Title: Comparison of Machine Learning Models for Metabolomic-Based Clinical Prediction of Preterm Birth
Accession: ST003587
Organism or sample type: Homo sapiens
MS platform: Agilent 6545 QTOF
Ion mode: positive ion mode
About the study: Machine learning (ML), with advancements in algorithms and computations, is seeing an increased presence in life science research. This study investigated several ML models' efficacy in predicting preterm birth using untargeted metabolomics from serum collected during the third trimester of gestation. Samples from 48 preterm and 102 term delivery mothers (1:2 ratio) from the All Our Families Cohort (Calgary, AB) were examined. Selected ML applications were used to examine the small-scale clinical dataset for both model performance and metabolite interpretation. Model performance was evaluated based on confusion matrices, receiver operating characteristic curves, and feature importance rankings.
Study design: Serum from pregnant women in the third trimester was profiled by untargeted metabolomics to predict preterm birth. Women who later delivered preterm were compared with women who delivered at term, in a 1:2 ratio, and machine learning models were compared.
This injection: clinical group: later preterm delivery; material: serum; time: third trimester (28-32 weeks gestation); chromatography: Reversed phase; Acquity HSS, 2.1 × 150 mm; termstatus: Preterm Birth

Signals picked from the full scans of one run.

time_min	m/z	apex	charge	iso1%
7.57	272.258	5.3e2	-	-
7.57	440.767	4.0e2	-	-
7.57	681.437	3.6e2	-	-
7.57	64.015	3.2e2	-	-
7.57	243.941	2.9e2	-	-
7.58	231.907	4.1e2	-	-
7.58	418.754	3.6e2	-	-
7.58	725.464	2.7e2	-	-
7.59	158.154	8.4e2	-	-
7.60	484.292	8.0e2	-	-
7.60	261.107	3.6e2	-	-
7.60	159.964	3.1e2	-	-
7.60	396.743	2.7e2	-	-
7.61	239.125	7.2e2	-	-
7.61	277.921	3.8e2	-	-
7.61	309.144	3.3e2	-	-
7.61	182.984	2.9e2	-	-
7.61	302.214	3.5e2	-	-
7.61	311.182	3.3e2	-	-
7.62	301.140	6.5e2	-	-
7.62	106.004	3.2e2	-	-
7.62	110.009	2.9e2	-	-
7.64	87.925	2.4e2	-	-
7.65	104.008	3.2e2	-	-
7.66	225.128	3.9e2	-	-
7.66	177.006	4.3e2	-	-
7.66	145.035	4.0e2	-	-
7.67	286.143	7.2e2	-	-
7.67	221.114	4.1e2	-	-
7.67	305.910	3.1e2	-	-
7.67	351.177	3.0e2	-	-
7.67	277.140	7.9e2	-	-
7.67	249.109	3.7e2	-	-
7.68	315.215	4.8e2	-	-
7.68	548.338	4.7e2	-	-
7.68	219.135	2.7e2	-	-
7.69	130.966	3.2e2	-	-
7.69	243.941	2.7e2	-	-
7.70	203.104	6.2e2	-	-
7.71	268.187	1.2e3	-	-
7.72	285.257	1.1e3	-	-
7.72	231.063	6.5e2	-	-
7.72	279.156	6.3e2	-	-
7.72	206.117	5.7e2	-	-
7.72	253.140	7.4e2	-	-
7.72	158.002	4.6e2	-	-
7.73	237.146	4.4e2	-	-
7.73	192.943	3.2e2	-	-
7.74	147.031	1.0e3	-	-
7.74	208.134	6.3e2	-	-
7.74	289.200	4.7e2	-	-
7.74	265.177	4.2e2	-	-
7.74	184.591	3.5e2	-	-
7.74	281.172	3.2e2	-	-
7.74	207.135	2.9e2	-	-
7.74	259.093	9.4e2	-	-
7.74	271.190	6.7e2	-	-
7.74	122.963	5.2e2	-	-
7.74	277.177	2.4e2	-	-
7.76	351.177	1.4e3	1	21
7.76	451.229	1.1e3	1	23
7.76	180.101	6.0e2	-	-
7.76	321.145	4.0e2	-	-
7.77	213.128	4.1e2	-	-
7.77	106.004	3.0e2	-	-
7.78	104.008	3.3e2	-	-
7.78	87.924	2.7e2	-	-
7.78	61.007	1.2e3	-	-
7.79	255.167	4.8e2	-	-
7.79	201.978	3.1e2	-	-
7.79	159.963	3.0e2	-	-
7.80	263.161	1.3e3	1	20
7.80	172.169	4.3e2	-	-
7.81	220.935	2.9e2	-	-
7.81	281.173	2.9e2	-	-
7.82	214.917	4.8e2	-	-
7.82	405.187	4.0e2	-	-
7.83	226.951	2.7e2	-	-
7.83	207.135	2.7e2	-	-
7.83	243.941	2.6e2	-	-
7.84	242.284	5.6e2	-	-
7.84	180.136	1.2e3	-	-
7.84	143.959	3.1e2	-	-
7.85	253.177	1.1e3	-	-
7.85	579.362	5.0e2	-	-
7.85	623.387	2.8e2	-	-
7.86	230.248	1.3e3	-	-
7.86	251.125	6.6e2	-	-
7.87	483.255	4.4e2	-	-
7.87	431.260	5.0e2	-	-
7.88	557.339	5.1e2	-	-
7.88	214.253	3.3e2	-	-
7.88	226.951	2.7e2	-	-
7.89	535.336	6.8e2	-	-
7.89	277.921	3.0e2	-	-
7.89	160.957	8.4e2	-	-
7.90	491.311	7.9e2	-	-
7.90	513.313	6.1e2	-	-
7.90	503.317	4.7e2	-	-
7.90	403.265	1.2e3	-	-
7.90	207.135	4.6e2	-	-
7.90	220.935	3.2e2	-	-
7.91	359.239	7.9e2	-	-
7.91	177.007	3.6e2	-	-
7.92	513.815	3.2e2	-	-
7.92	100.076	2.4e2	-	-
7.93	295.151	2.9e2	-	-
7.93	447.288	9.8e2	-	-
7.94	279.192	4.1e2	-	-
7.94	178.014	5.5e2	-	-
7.95	239.162	9.1e2	-	-
7.95	302.999	6.6e2	-	-
7.95	158.520	5.9e2	-	-
7.95	459.068	5.8e2	-	-
7.95	277.177	4.9e2	-	-
7.95	238.021	4.6e2	-	-
7.95	150.513	3.6e2	-	-
7.95	288.920	3.5e2	-	-
7.95	226.952	2.9e2	-	-
7.95	469.287	7.9e2	-	-
7.95	180.963	5.8e2	-	-
7.95	129.001	5.1e2	-	-
7.95	162.039	4.5e2	-	-
7.95	258.534	4.2e2	-	-
7.95	535.827	2.9e2	-	-
7.95	274.273	2.9e2	-	-
7.96	150.016	9.4e2	-	-
7.96	179.014	6.4e2	-	-
7.96	243.941	3.5e2	-	-
7.97	219.048	7.1e2	-	-
7.97	315.213	5.1e2	-	-
7.97	447.776	2.7e2	-	-
7.98	212.088	6.6e2	-	-
7.98	367.211	4.5e2	-	-
7.98	385.220	5.4e2	-	-
7.98	70.494	2.8e2	-	-
7.99	220.935	2.4e2	-	-
7.99	172.169	7.5e2	-	-
7.99	491.801	4.3e2	-	-
7.99	469.788	3.6e2	-	-
8.00	425.260	5.2e2	-	-
8.00	104.008	3.1e2	-	-
8.01	156.965	3.5e2	-	-
8.01	223.166	2.5e2	-	-
8.01	277.140	5.1e2	-	-
8.01	106.004	3.7e2	-	-
8.01	177.007	3.4e2	-	-
8.03	249.146	1.1e3	-	-
8.03	293.172	2.9e2	-	-
8.03	159.964	2.6e2	-	-
8.04	385.137	3.4e2	-	-
8.05	221.151	1.3e3	-	-
8.05	247.130	6.1e2	-	-
8.05	447.275	4.4e2	-	-
8.05	288.920	4.2e2	-	-
8.05	192.943	4.7e2	-	-
8.06	145.035	3.7e2	-	-
8.06	223.130	3.4e2	-	-
8.06	225.148	3.2e2	-	-
8.07	100.076	2.9e2	-	-
8.08	201.978	3.1e2	-	-
8.09	321.145	4.3e2	-	-
8.09	64.016	3.0e2	-	-
8.10	307.187	3.8e2	-	-
8.11	226.951	3.1e2	-	-
8.11	212.088	6.0e2	-	-
8.11	112.956	4.5e2	-	-
8.11	178.123	3.3e2	-	-
8.12	367.210	3.5e2	-	-
8.12	156.966	2.7e2	-	-
8.13	81.521	1.1e3	-	-
8.13	167.013	4.4e2	-	-
8.13	385.220	4.3e2	-	-
8.13	425.214	3.7e2	-	-
8.13	231.907	3.5e2	-	-
8.13	220.934	2.8e2	-	-
8.13	265.104	2.5e2	-	-
8.13	255.156	1.4e3	-	-
8.14	159.963	3.1e2	-	-
8.14	293.172	3.1e2	-	-
8.15	130.966	2.9e2	-	-
8.15	87.925	2.9e2	-	-
8.16	111.020	3.2e2	-	-
8.16	369.224	6.7e2	-	-
8.16	277.921	3.2e2	-	-
8.18	106.004	3.3e2	-	-
8.18	288.920	3.3e2	-	-
8.19	299.182	5.3e2	-	-
8.19	943.989	3.9e2	-	-
8.20	450.320	6.3e2	-	-
8.20	432.309	4.8e2	-	-
8.20	305.910	3.3e2	-	-
8.20	373.218	2.9e2	-	-
8.20	100.956	3.4e2	-	-
8.20	285.065	3.1e2	-	-
8.21	472.302	9.6e2	1	35
8.21	414.299	6.2e2	-	-
8.21	244.637	4.5e2	-	-
8.21	606.381	3.6e2	-	-
8.21	156.965	3.4e2	-	-
8.21	265.150	4.4e2	-	-
8.22	265.176	3.6e2	-	-
8.22	277.177	3.6e2	-	-
8.22	96.961	9.3e2	-	-
8.22	219.135	7.9e2	-	-
8.22	223.166	3.9e2	-	-
8.22	177.006	3.8e2	-	-
8.22	64.016	3.5e2	-	-
8.23	299.145	4.3e2	-	-
8.23	586.359	4.0e2	-	-
8.23	608.373	3.7e2	-	-
8.24	564.377	4.6e2	-	-
8.24	253.140	5.5e2	-	-
8.24	155.570	3.8e2	-	-
8.25	213.148	3.5e2	-	-
8.25	275.122	3.2e2	-	-
8.25	264.164	3.1e2	-	-
8.25	72.937	3.9e2	-	-
8.26	405.187	5.4e2	-	-
8.26	425.134	4.9e2	-	-
8.26	387.179	4.8e2	-	-
8.26	258.279	3.7e2	-	-
8.26	104.008	3.4e2	-	-
8.26	396.239	3.1e2	-	-
8.27	343.208	3.2e2	-	-
8.28	520.320	5.5e2	2	64
8.28	291.205	3.1e2	-	-
8.29	564.347	5.1e2	2	60
8.29	542.836	3.5e2	-	-
8.29	269.208	3.2e2	-	-
8.29	418.253	2.3e2	-	-
8.30	285.206	6.1e2	-	-
8.30	303.215	5.7e2	-	-
8.30	259.130	6.4e2	-	-
8.30	191.599	4.1e2	-	-
8.30	293.172	3.2e2	-	-
8.30	100.956	2.6e2	-	-
8.31	542.334	5.2e2	-	-
8.31	159.964	2.8e2	-	-
8.31	253.178	5.5e2	-	-
8.32	243.940	2.5e2	-	-
8.33	498.308	5.2e2	-	-
8.33	226.951	3.5e2	-	-
8.34	177.007	3.6e2	-	-
8.34	277.921	3.2e2	-	-
8.35	106.004	3.1e2	-	-
8.35	156.966	2.7e2	-	-
8.35	288.921	2.9e2	-	-
8.36	637.410	3.9e2	-	-
8.36	254.120	1.0e3	-	-
8.36	158.002	3.2e2	-	-
8.38	386.252	9.3e2	-	-
8.38	311.145	6.5e2	-	-
8.38	279.192	5.9e2	-	-
8.38	476.185	5.1e2	-	-
8.38	265.177	3.6e2	-	-
8.38	221.116	3.1e2	-	-
8.38	224.604	9.9e2	-	-
8.38	255.156	3.1e2	-	-
8.39	339.153	9.4e2	-	-
8.39	759.426	6.8e2	-	-
8.39	453.178	6.0e2	-	-
8.39	414.298	5.2e2	-	-
8.39	187.586	3.8e2	-	-
8.39	407.182	3.6e2	-	-
8.39	281.171	3.2e2	-	-
8.39	265.148	2.9e2	-	-
8.40	450.320	1.1e3	1	26
8.40	57.069	3.5e2	-	-
8.40	472.302	1.1e3	-	-
8.40	367.171	9.7e2	-	-
8.40	178.581	9.2e2	-	-
8.40	374.163	6.9e2	-	-
8.40	347.182	4.6e2	-	-
8.40	233.153	4.3e2	-	-
8.40	498.809	3.5e2	-	-
8.40	244.637	3.5e2	-	-
8.41	307.048	8.4e2	-	-
8.41	262.143	6.9e2	-	-
8.41	269.172	5.3e2	-	-
8.41	137.523	3.7e2	-	-
8.41	549.359	7.5e2	-	-
8.41	199.093	6.1e2	-	-
8.41	476.294	4.8e2	-	-
8.41	93.988	4.2e2	-	-
8.41	274.273	3.0e2	-	-
8.42	467.166	8.9e2	-	-
8.42	275.161	7.9e2	-	-
8.42	114.502	2.8e2	-	-
8.42	172.051	4.5e2	-	-
8.43	593.385	6.0e2	-	-
8.43	243.940	2.9e2	-	-
8.44	454.282	4.3e2	-	-
8.45	251.126	3.8e2	-	-
8.45	550.362	2.9e2	-	-
8.45	92.006	3.4e2	-	-
8.46	437.192	6.9e2	-	-
8.46	255.098	3.5e2	-	-
8.47	339.177	4.9e2	-	-
8.47	288.921	4.0e2	-	-
8.47	439.229	3.8e2	-	-
8.48	505.333	1.0e3	-	-
8.48	333.202	8.4e2	-	-
8.48	156.966	2.7e2	-	-
8.49	100.076	2.8e2	-	-
8.50	461.307	1.3e3	-	-
8.50	489.301	4.0e2	-	-
8.50	92.504	3.9e2	-	-
8.51	192.943	2.9e2	-	-
8.51	177.006	3.6e2	-	-
8.51	943.989	3.2e2	-	-
8.52	363.176	5.6e2	-	-
8.52	637.402	2.6e2	-	-
8.53	561.359	4.1e2	-	-
8.53	226.952	3.2e2	-	-
8.53	231.135	6.9e2	-	-
8.54	462.310	3.6e2	-	-
8.55	305.910	3.6e2	-	-
8.55	356.881	3.3e2	-	-
8.55	615.380	3.6e2	-	-
8.55	100.956	3.4e2	-	-
8.55	121.088	3.3e2	-	-
8.56	305.208	8.6e2	-	-
8.56	269.208	6.7e2	-	-
8.56	156.966	3.2e2	-	-
8.56	158.002	2.9e2	-	-
8.57	184.003	4.6e2	-	-
8.58	321.166	3.6e2	-	-
8.58	138.979	2.7e2	-	-
8.59	417.281	1.4e3	-	-
8.59	186.185	4.6e2	-	-
8.59	92.006	3.1e2	-	-
8.60	249.146	3.1e2	-	-
8.60	279.192	2.8e2	-	-
8.61	418.284	3.2e2	-	-
8.61	87.924	2.7e2	-	-
8.62	473.145	3.4e2	-	-
8.62	231.907	4.0e2	-	-
8.63	243.941	2.8e2	-	-
8.63	943.990	2.7e2	-	-
8.64	100.956	4.5e2	-	-
8.64	491.299	2.9e2	-	-
8.64	352.982	3.7e2	-	-
8.64	261.145	3.5e2	-	-
8.65	277.921	2.9e2	-	-
8.66	348.989	1.0e3	-	-
8.66	350.986	9.4e2	-	-
8.66	469.287	3.7e2	-	-
8.66	239.125	5.7e2	-	-
8.66	252.123	3.4e2	-	-
8.67	140.951	3.4e2	-	-
8.67	329.004	3.0e2	-	-
8.67	447.273	4.9e2	-	-
8.68	373.255	8.1e2	-	-
8.68	156.966	3.4e2	-	-
8.68	70.494	3.7e2	-	-
8.69	258.279	3.1e2	-	-
8.69	345.202	3.0e2	-	-
8.69	279.191	3.0e2	-	-
8.70	257.174	4.3e2	-	-
8.70	571.354	3.8e2	-	-
8.70	271.189	3.3e2	-	-
8.71	221.151	1.3e3	-	-
8.71	184.591	6.3e2	-	-
8.71	164.078	5.1e2	-	-
8.71	392.211	4.9e2	-	-
8.71	549.343	4.3e2	-	-
8.71	159.964	3.0e2	-	-
8.71	361.257	1.1e3	-	-
8.71	200.106	8.1e2	-	-
8.72	64.016	2.9e2	-	-
8.72	243.941	2.7e2	-	-
8.72	343.247	1.0e3	-	-
8.73	304.299	3.5e2	-	-
8.73	664.424	2.7e2	-	-
8.73	403.247	5.8e2	-	-
8.73	527.328	5.2e2	-	-
8.73	324.215	3.0e2	-	-
8.74	363.177	6.5e2	-	-
8.74	195.583	6.0e2	-	-
8.75	425.260	5.1e2	-	-
8.75	309.159	1.4e3	1	21
8.75	235.166	6.4e2	-	-
8.77	186.981	3.0e2	-	-
8.77	621.417	1.3e3	-	-
8.78	64.016	3.2e2	-	-
8.78	277.920	2.7e2	-	-
8.78	329.229	5.8e2	-	-
8.78	739.479	3.2e2	-	-
8.79	186.956	1.3e3	-	-
8.79	237.146	4.4e2	-	-
8.79	381.234	5.9e2	-	-
8.79	505.316	3.5e2	-	-
8.80	622.420	3.8e2	-	-
8.80	351.215	3.2e2	-	-
8.80	100.076	2.6e2	-	-
8.80	214.918	4.2e2	-	-
8.81	226.951	2.7e2	-	-
8.82	357.202	4.0e2	-	-
8.83	163.586	5.6e2	-	-
